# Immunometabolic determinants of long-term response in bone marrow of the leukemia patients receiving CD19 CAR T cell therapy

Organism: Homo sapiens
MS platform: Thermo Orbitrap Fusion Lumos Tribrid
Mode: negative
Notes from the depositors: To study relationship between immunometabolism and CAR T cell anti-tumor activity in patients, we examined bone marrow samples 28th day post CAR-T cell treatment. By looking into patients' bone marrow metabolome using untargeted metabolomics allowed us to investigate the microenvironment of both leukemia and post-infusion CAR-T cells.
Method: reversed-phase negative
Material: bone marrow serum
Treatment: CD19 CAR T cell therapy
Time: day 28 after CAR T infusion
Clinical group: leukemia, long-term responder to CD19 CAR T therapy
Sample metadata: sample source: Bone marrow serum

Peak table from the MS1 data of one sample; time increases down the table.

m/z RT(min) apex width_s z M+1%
575.0353 12.76 3.5e5 4 - -
639.0296 12.78 8.9e5 27 - -
489.0183 12.78 8.2e5 34 - -
218.9884 12.78 7.4e5 112 - -
316.9856 12.78 7.0e5 79 - -
741.0410 12.78 6.8e5 17 - -
717.0197 12.78 4.8e5 3 - -
525.0375 12.78 4.3e5 35 - -
495.0087 12.79 1.4e6 34 - -
509.0246 12.79 8.6e5 37 - -
581.0255 12.79 7.4e5 26 - -
309.1744 12.79 5.4e5 7 - -
633.0365 12.82 1.1e6 21 - -
425.0053 12.82 9.3e5 66 - -
454.9961 12.82 8.2e5 34 - -
579.4403 12.82 6.0e5 13 - -
703.0422 12.82 4.5e5 10 - -
485.0053 12.83 1.2e6 37 - -
567.0285 12.83 1.0e6 29 - -
649.0325 12.83 9.1e5 21 - -
420.9929 12.83 8.8e5 63 - -
681.0387 12.83 5.3e5 11 - -
236.9959 12.83 4.3e5 73 - -
292.9860 12.83 4.2e5 10 - -
512.9993 12.84 1.2e6 28 - -
575.0160 12.84 1.0e6 33 - -
617.0259 12.84 9.9e5 25 - -
507.0090 12.84 9.0e5 31 - -
607.0230 12.84 9.0e5 31 - -
446.9903 12.84 8.9e5 37 - -
625.0134 12.84 8.9e5 22 - -
469.0116 12.84 8.5e5 69 - -
501.0184 12.84 8.1e5 34 - -
695.0180 12.84 8.0e5 9 - -
609.0190 12.84 7.7e5 24 - -
599.0356 12.84 7.7e5 26 - -
621.0394 12.84 6.9e5 21 - -
392.9806 12.84 6.7e5 30 - -
591.0290 12.84 6.6e5 26 - -
422.9900 12.84 6.4e5 34 - -
146.9875 12.84 6.1e5 122 - -
498.9838 12.84 5.3e5 26 - -
509.0440 12.84 3.7e5 8 - -
456.9934 12.86 1.4e6 28 - -
517.0117 12.86 1.2e6 34 - -
480.9931 12.86 1.1e6 33 - -
502.9961 12.86 9.5e5 27 - -
560.9998 12.86 9.2e5 23 - -
395.1900 12.86 8.2e5 4 - -
539.0160 12.86 8.2e5 34 - -
410.9898 12.86 8.0e5 37 - -
737.0293 12.86 5.1e5 8 - -
310.9954 12.86 4.9e5 7 - -
673.0527 12.86 4.5e5 5 - -
208.9843 12.86 4.5e5 29 - -
613.0139 12.87 1.4e6 8 - -
511.0029 12.87 1.3e6 34 - -
452.9990 12.87 1.2e6 58 - -
645.0209 12.87 1.1e6 14 - -
464.9994 12.87 1.1e6 38 - -
549.0184 12.87 1.0e6 26 - -
470.9896 12.87 8.7e5 27 - -
573.0200 12.87 8.6e5 28 - -
595.0024 12.87 8.3e5 12 - -
663.0110 12.87 7.7e5 23 - -
555.0292 12.87 7.3e5 26 - -
244.9851 12.87 6.4e5 76 - -
605.0273 12.87 6.3e5 26 - -
454.9776 12.87 6.1e5 21 - -
733.0301 12.87 6.0e5 7 - -
204.9893 12.87 6.0e5 65 - -
631.0421 12.87 5.6e5 25 - -
428.9809 12.87 5.3e5 11 - -
621.0204 12.87 4.4e5 6 - -
380.9798 12.87 4.4e5 5 - -
258.9815 12.87 4.3e5 5 - -
254.9869 12.87 4.0e5 5 - -
411.0274 12.87 3.6e5 7 - -
543.0096 12.88 1.2e6 27 - -
516.9937 12.88 1.2e6 21 - -
540.9932 12.88 1.0e6 18 - -
424.9871 12.88 9.4e5 27 - -
627.0299 12.88 9.1e5 23 - -
709.0339 12.88 7.9e5 24 - -
508.9868 12.88 7.8e5 21 - -
589.0133 12.88 7.5e5 10 - -
691.0436 12.88 7.2e5 8 - -
727.0242 12.88 7.0e5 17 - -
687.0324 12.88 6.7e5 20 - -
655.0245 12.88 6.7e5 12 - -
689.0260 12.88 6.7e5 19 - -
228.9903 12.88 6.7e5 41 - -
701.0224 12.88 6.7e5 8 - -
162.9824 12.88 6.3e5 21 - -
697.0469 12.88 6.0e5 14 - -
598.9972 12.88 5.9e5 12 - -
462.9844 12.88 5.8e5 23 - -
568.9864 12.88 5.1e5 11 - -
729.0169 12.88 5.1e5 9 - -
581.0450 12.88 5.1e5 23 - -
236.9793 12.88 4.6e5 41 - -
527.0152 12.88 1.2e6 34 - -
677.0271 12.88 1.0e6 10 - -
484.9874 12.88 9.7e5 24 - -
194.9884 12.88 9.0e5 35 - -
486.9838 12.88 7.8e5 24 - -
192.9894 12.88 7.8e5 51 - -
530.9899 12.88 7.1e5 25 - -
536.9999 12.88 6.9e5 28 - -
588.9938 12.88 6.2e5 8 - -
533.0249 12.88 6.2e5 25 - -
450.9842 12.88 6.1e5 38 - -
721.0327 12.88 5.7e5 11 - -
474.9840 12.88 5.3e5 36 - -
717.0200 12.88 5.3e5 6 - -
200.9980 12.88 4.2e5 50 - -
585.0194 12.89 1.3e6 26 - -
581.0068 12.89 1.3e6 21 - -
518.9901 12.89 1.2e6 22 - -
497.0059 12.89 1.2e6 33 - -
571.0032 12.89 1.1e6 21 - -
130.9925 12.89 1.1e6 38 - -
491.0157 12.89 1.1e6 31 - -
529.0122 12.89 1.0e6 29 - -
683.0334 12.89 9.7e5 10 - -
559.0217 12.89 9.7e5 26 - -
475.0024 12.89 9.7e5 34 - -
711.0276 12.89 9.2e5 13 - -
657.0198 12.89 8.7e5 24 - -
514.9964 12.89 8.4e5 29 - -
653.0074 12.89 8.3e5 11 - -
492.9934 12.89 8.3e5 26 - -
665.0424 12.89 8.0e5 18 - -
675.0465 12.89 7.5e5 22 - -
460.9871 12.89 7.5e5 23 - -
250.9948 12.89 7.3e5 67 - -
543.0285 12.89 6.7e5 33 - -
769.0357 12.89 6.6e5 5 - -
725.0412 12.89 6.6e5 17 - -
452.9813 12.89 6.5e5 27 - -
521.0249 12.89 6.4e5 34 - -
607.0026 12.89 6.1e5 5 - -
566.9903 12.89 6.0e5 17 - -
609.0000 12.89 6.0e5 7 - -
610.9969 12.89 5.8e5 4 - -
438.9836 12.89 5.6e5 29 - -
627.0079 12.89 5.4e5 18 - -
738.5091 12.89 5.3e5 9 - -
472.9869 12.89 5.0e5 34 - -
556.9871 12.89 4.2e5 6 - -
595.0234 12.90 1.4e6 28 - -
549.0004 12.90 1.4e6 22 - -
679.0216 12.90 1.3e6 11 - -
651.0275 12.90 1.2e6 18 - -
611.0347 12.90 1.2e6 31 - -
603.0102 12.90 1.2e6 11 - -
661.0312 12.90 1.1e6 23 - -
311.1690 12.90 1.0e6 18 - -
541.0133 12.90 1.0e6 25 - -
509.0064 12.90 1.0e6 33 - -
635.0168 12.90 9.8e5 17 - -
535.0023 12.90 9.6e5 26 - -
577.0122 12.90 9.3e5 27 - -
528.9936 12.90 8.9e5 26 - -
591.0104 12.90 8.7e5 11 - -
667.0233 12.90 8.6e5 18 - -
600.9935 12.90 8.0e5 10 - -
506.9904 12.90 7.9e5 24 - -
482.9901 12.90 7.8e5 28 - -
448.9870 12.90 7.6e5 43 - -
641.0077 12.90 7.4e5 15 - -
673.0156 12.90 7.2e5 10 - -
504.9933 12.90 7.0e5 25 - -
705.0216 12.90 6.8e5 7 - -
609.0394 12.90 6.8e5 26 - -
699.0294 12.90 6.7e5 13 - -
743.0312 12.90 6.4e5 3 - -
621.0003 12.90 6.2e5 9 - -
715.0361 12.90 6.1e5 8 - -
643.0039 12.90 6.1e5 18 - -
574.9966 12.90 5.1e5 12 - -
479.2840 12.90 4.9e5 4 - -
605.0057 12.91 1.4e6 7 - -
637.0118 12.91 1.3e6 7 - -
226.9947 12.91 1.2e6 111 - -
693.0371 12.91 1.1e6 18 - -
665.0066 12.91 1.1e6 6 - -
545.0058 12.91 1.0e6 31 - -
559.0034 12.91 1.0e6 21 - -
538.9970 12.91 1.0e6 24 - -
633.0001 12.91 9.7e5 10 - -
519.0090 12.91 9.7e5 24 - -
547.0029 12.91 9.3e5 22 - -
567.0086 12.91 9.2e5 15 - -
368.9783 12.91 9.2e5 5 - -
487.0024 12.91 9.1e5 34 - -
526.9970 12.91 8.8e5 28 - -
524.9999 12.91 8.7e5 26 - -
659.0372 12.91 8.7e5 9 - -
671.0363 12.91 8.5e5 21 - -
675.0103 12.91 8.1e5 10 - -
579.0092 12.91 8.1e5 6 - -
557.0063 12.91 8.1e5 24 - -
562.9961 12.91 8.0e5 11 - -
599.0161 12.91 7.7e5 15 - -
631.0041 12.91 7.3e5 18 - -
623.0173 12.91 7.1e5 22 - -
365.1403 12.91 7.1e5 3 - -
496.9875 12.91 7.0e5 28 - -
584.9990 12.91 6.9e5 7 - -
593.0261 12.91 6.8e5 13 - -
870.5482 12.91 6.8e5 5 - -
697.0126 12.91 6.7e5 18 - -
520.9866 12.91 6.3e5 15 - -
476.9803 12.91 6.1e5 10 - -
180.9895 12.91 6.0e5 38 - -
542.9904 12.91 5.9e5 14 - -
576.9935 12.91 5.8e5 9 - -
412.9671 12.91 5.4e5 2 - -
233.0043 12.91 5.1e5 8 - -
534.9842 12.91 5.0e5 8 - -
617.0046 12.91 4.5e5 5 - -
337.0295 12.91 4.5e5 5 - -
856.6044 12.91 4.3e5 7 - -
572.9992 12.92 1.3e6 10 - -
316.9481 12.92 1.2e6 5 - -
276.9913 12.92 1.0e6 127 - -
561.0188 12.92 9.3e5 18 - -
384.9353 12.92 8.7e5 4 - -
511.2735 12.92 8.1e5 4 - -
452.9234 12.92 7.5e5 3 - -
551.0157 12.92 6.8e5 24 - -
552.9932 12.92 6.1e5 15 - -
180.9731 12.92 5.9e5 10 - -
116.9957 12.92 4.5e5 13 - -
328.9039 12.94 1.3e6 2 - -
476.8346 12.95 1.1e6 2 - -
261.9140 12.95 1.1e6 16 - -
477.8328 12.95 1.0e6 2 - -
260.9162 12.95 9.8e5 2 - -
262.9116 12.95 3.7e5 3 - -
113.9262 12.95 3.6e5 4 - -
128.9285 12.95 2.9e5 4 - -
118.9269 12.95 2.8e5 4 - -
142.9290 12.95 2.7e5 6 - -
410.8432 12.96 1.3e6 9 - -
408.8473 12.96 1.3e6 3 - -
331.8288 12.96 1.2e6 11 - -
556.7778 12.96 1.1e6 4 - -
390.8419 12.96 7.7e5 5 - -
136.8945 12.96 4.0e5 4 - -
412.8397 12.96 3.8e5 2 - -
775.6905 12.96 3.6e5 4 1 79
774.6923 12.96 3.5e5 4 - -
563.7481 12.96 2.6e5 10 - -
773.6944 12.96 2.6e5 3 - -
409.8453 12.97 1.3e6 10 - -
483.7755 12.97 1.1e6 8 - -
708.7015 12.97 1.0e6 7 1 52
346.8498 12.97 9.0e5 7 - -
333.8251 12.97 9.0e5 10 - -
705.7071 12.97 8.7e5 5 - -
150.9344 12.97 8.5e5 9 - -
557.7762 12.97 7.5e5 7 - -
858.6279 12.97 5.1e5 5 1 52
479.7598 12.97 4.8e5 6 - -
411.8412 12.97 4.8e5 9 - -
206.8743 12.97 4.4e5 6 - -
704.7094 12.97 3.9e5 3 - -
679.7073 12.97 3.5e5 6 - -
853.6381 12.97 3.1e5 4 - -
487.7677 12.97 2.9e5 7 - -
300.8620 12.97 2.7e5 5 - -
665.6749 12.97 2.6e5 8 - -
664.6770 12.97 2.4e5 7 - -
666.6728 12.97 2.3e5 10 - -
677.7118 12.97 2.1e5 7 - -
296.8699 12.99 1.1e6 7 - -
706.7051 12.99 1.1e6 7 - -
707.7033 12.99 1.0e6 7 - -
855.6347 12.99 6.7e5 5 1 87
480.7577 12.99 5.7e5 8 - -
854.6363 12.99 5.6e5 4 - -
481.7559 12.99 5.5e5 7 - -
250.8642 12.99 5.2e5 7 - -
680.7054 12.99 4.2e5 7 - -
632.7048 12.99 4.0e5 7 - -
196.9218 12.99 3.8e5 11 - -
130.9397 12.99 3.6e5 10 - -
629.6876 12.99 3.5e5 7 - -
150.9164 12.99 3.4e5 9 - -
784.6515 12.99 3.1e5 3 - -
773.6490 12.99 3.1e5 4 - -
628.6894 12.99 2.7e5 6 - -
758.6533 12.99 2.3e5 5 - -
627.6908 12.99 2.2e5 2 - -
826.6398 12.99 2.1e5 5 - -
106.9265 12.99 2.1e5 10 - -
935.5764 13.00 7.0e5 4 - -
208.8698 13.00 4.4e5 7 - -
178.2962 13.00 4.3e5 3 - -
788.1454 13.00 4.1e5 4 - -
789.1436 13.00 3.9e5 4 - -
790.1420 13.00 3.4e5 3 - -
787.1474 13.00 3.3e5 4 - -
934.5774 13.00 3.1e5 4 - -
860.5778 13.00 3.1e5 4 - -
715.1798 13.00 2.6e5 4 - -
1084.5048 13.00 2.5e5 2 1 66
631.6830 13.00 2.4e5 5 - -
923.5753 13.00 2.4e5 4 2 97
847.6134 13.00 2.2e5 2 - -
778.6162 13.00 2.1e5 3 - -
1004.5630 13.00 2.1e5 5 1 86
682.7023 13.00 2.1e5 7 - -
483.7529 13.00 2.1e5 8 - -
936.0754 13.00 2.0e5 2 - -
299.8632 13.01 1.2e6 8 - -
495.7794 13.01 1.2e6 7 1 46
937.5730 13.01 8.8e5 4 1 93
563.7185 13.01 8.3e5 7 - -
936.5745 13.01 8.3e5 4 - -
347.8499 13.01 6.1e5 7 - -
861.5758 13.01 4.7e5 5 - -
252.8597 13.01 4.4e5 8 - -
745.6182 13.01 4.1e5 6 - -
761.6472 13.01 3.9e5 5 1 62
862.1101 13.01 3.9e5 3 2 84
746.6163 13.01 3.8e5 6 - -
486.7898 13.01 3.7e5 9 - -
783.6301 13.01 3.5e5 6 - -
774.6469 13.01 3.5e5 3 - -
747.6142 13.01 3.4e5 5 1 75
630.6856 13.01 3.2e5 7 - -
759.6512 13.01 3.0e5 4 - -
711.6499 13.01 3.0e5 5 - -
865.1052 13.01 2.9e5 4 - -
775.6453 13.01 2.8e5 5 2 116
938.0722 13.01 2.7e5 4 - -
829.6344 13.01 2.6e5 6 1 81
612.7184 13.01 2.5e5 5 - -
699.1843 13.01 2.4e5 3 2 79
461.7929 13.01 2.4e5 7 - -
1013.0363 13.01 2.2e5 2 - -
922.5763 13.01 2.2e5 2 2 96
712.6879 13.01 2.2e5 3 2 103
1011.0407 13.01 2.1e5 3 - -
712.6480 13.02 9.6e5 5 - -
863.5718 13.02 7.6e5 5 1 78
862.5734 13.02 6.6e5 5 - -
951.4910 13.02 3.9e5 12 - -
207.8721 13.02 3.5e5 7 - -
782.6308 13.02 3.3e5 6 - -
827.6371 13.02 3.0e5 5 - -
315.8581 13.02 2.9e5 8 - -
937.0745 13.02 2.6e5 4 - -
781.6322 13.02 2.5e5 6 - -
950.4918 13.02 2.4e5 12 - -
925.0730 13.02 2.1e5 4 - -
998.4691 13.02 2.1e5 4 1 85
596.6922 13.02 1.9e5 5 - -
314.8606 13.03 1.3e6 8 - -
633.7028 13.03 7.4e5 7 - -
119.9263 13.03 6.7e5 10 - -
253.8575 13.03 4.0e5 8 - -
760.6489 13.03 3.4e5 6 - -
496.7588 13.03 3.4e5 7 - -
417.7838 13.03 3.3e5 5 - -
848.6117 13.03 2.7e5 4 2 111
416.7860 13.03 2.7e5 7 - -
744.6213 13.03 2.6e5 6 - -
463.7891 13.03 2.2e5 6 - -
301.8607 13.03 2.1e5 5 - -
251.8620 13.04 9.2e5 8 - -
462.7909 13.04 2.5e5 8 - -
456.8366 13.05 1.0e6 5 - -
484.7736 13.05 6.8e5 8 - -
313.8628 13.05 6.4e5 7 - -
604.7677 13.05 5.7e5 5 - -
457.8353 13.05 5.4e5 4 - -
634.7006 13.05 5.4e5 7 - -
495.7603 13.05 5.2e5 8 - -
605.7661 13.05 4.9e5 5 - -
494.7621 13.05 4.1e5 7 - -
482.7541 13.05 4.0e5 8 - -
635.6987 13.05 3.9e5 5 - -
254.8755 13.05 3.9e5 6 - -
270.8703 13.05 3.6e5 7 - -
606.7644 13.05 3.4e5 5 1 57
454.8405 13.05 3.3e5 7 - -
603.7697 13.05 3.2e5 6 - -
286.8653 13.05 2.0e5 6 - -
752.6974 13.05 2.0e5 4 - -
158.9786 13.05 1.0e6 12 - -
455.8386 13.05 9.5e5 5 - -
306.9095 13.05 7.2e5 6 - -
308.9069 13.05 5.1e5 6 - -
487.7875 13.05 4.6e5 10 - -
105.9470 13.05 4.1e5 9 - -
263.9172 13.05 3.6e5 5 - -
